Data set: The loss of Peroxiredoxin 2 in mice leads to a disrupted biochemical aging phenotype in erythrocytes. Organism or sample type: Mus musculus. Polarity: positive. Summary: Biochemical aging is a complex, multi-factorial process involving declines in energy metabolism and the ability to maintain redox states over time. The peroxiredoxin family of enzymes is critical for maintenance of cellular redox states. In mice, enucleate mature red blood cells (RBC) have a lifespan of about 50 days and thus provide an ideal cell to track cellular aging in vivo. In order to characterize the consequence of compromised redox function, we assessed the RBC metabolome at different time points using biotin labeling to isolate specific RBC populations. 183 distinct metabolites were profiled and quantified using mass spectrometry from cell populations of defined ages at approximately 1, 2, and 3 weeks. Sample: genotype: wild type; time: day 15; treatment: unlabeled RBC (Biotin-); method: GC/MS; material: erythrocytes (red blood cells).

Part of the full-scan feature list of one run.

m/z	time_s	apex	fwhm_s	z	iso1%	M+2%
253.3	181	3.6e5	2	-	-	-
234.7	182	3.7e5	2	-	-	-
145.1	182	2.2e6	2	-	-	-
204.6	183	9.0e5	2	-	-	-
221.1	183	7.2e7	1	1	21	11
205.1	183	5.1e6	1	1	22	29
191.1	183	3.8e6	2	-	-	-
218.7	183	1.4e6	1	-	-	-
95.1	183	1.2e6	1	-	-	-
204.0	183	4.9e5	2	-	-	-
225.2	183	3.4e5	1	-	-	-
130.1	187	4.9e6	1	-	-	-
144.2	187	1.9e6	1	-	-	-
145.2	187	4.5e5	2	-	-	-
129.3	187	4.0e5	1	-	-	-
151.1	188	6.5e5	1	-	-	-
244.1	188	3.1e5	1	1	18	9
58.1	189	1.5e6	2	-	-	-
147.0	190	8.6e6	1	1	17	8
153.0	190	5.4e6	1	1	16	-
155.0	190	1.9e6	1	1	13	6
181.1	190	6.9e5	1	-	-	-
66.3	190	5.6e5	1	-	-	-
65.8	190	4.6e5	1	-	-	-
151.4	190	3.9e5	1	-	-	-
183.1	190	3.7e5	1	-	-	-
93.1	190	3.3e5	1	-	-	-
79.0	190	3.0e5	1	-	-	-
131.1	191	8.2e5	1	-	-	-
116.0	192	4.7e5	1	-	-	-
71.4	194	4.1e5	2	-	-	-
149.1	196	5.0e5	1	1	19	16
56.1	197	1.2e6	1	-	-	-
144.1	197	5.1e5	1	-	-	-
69.1	198	6.2e5	1	-	-	-
71.9	198	3.8e5	4	-	-	-
89.1	198	4.7e5	2	-	-	-
143.1	201	4.8e5	1	-	-	-
147.1	202	1.2e7	1	1	16	7
203.2	202	1.4e6	1	1	18	10
